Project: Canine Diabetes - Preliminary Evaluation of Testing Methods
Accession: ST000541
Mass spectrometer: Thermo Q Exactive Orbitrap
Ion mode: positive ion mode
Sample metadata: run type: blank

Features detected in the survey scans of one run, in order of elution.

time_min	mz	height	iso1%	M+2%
0.07	92.522	4.9e5	-	-
0.07	138.495	4.8e5	-	-
0.07	105.520	4.7e5	-	-
0.07	137.987	4.7e5	-	-
0.07	234.956	4.5e5	-	-
0.07	107.517	4.4e5	-	-
0.07	223.014	4.1e5	-	-
0.07	327.917	4.1e5	-	-
0.07	139.018	4.1e5	-	-
0.07	201.991	3.9e5	-	-
0.07	168.987	3.9e5	-	-
0.07	215.070	3.0e5	-	-
0.07	119.523	3.0e5	-	-
0.07	163.491	2.7e5	-	-
0.07	106.029	2.7e5	-	-
0.07	140.107	2.6e5	-	-
0.07	77.001	2.5e5	-	-
0.07	271.916	2.5e5	-	-
0.07	96.514	2.4e5	-	-
0.07	122.964	2.4e5	-	-
0.07	131.035	2.3e5	-	-
0.07	72.044	2.1e5	-	-
0.07	115.964	1.9e5	-	-
0.07	152.478	1.8e5	-	-
0.07	150.091	1.7e5	-	-
0.07	136.076	1.7e5	-	-
0.07	180.101	7.1e4	-	-
0.07	149.988	5.1e5	-	-
0.07	125.529	4.3e5	-	-
0.07	223.988	3.2e5	-	-
0.07	108.023	2.4e5	-	-
0.07	190.993	2.2e5	-	-
0.07	147.970	2.2e5	-	-
0.07	137.037	1.4e5	-	-
0.07	131.022	1.3e5	-	-
0.07	96.960	1.2e5	-	-
0.07	193.504	1.2e5	-	-
0.07	193.989	9.5e4	-	-
0.08	119.014	4.5e5	-	-
0.08	126.972	4.0e5	-	-
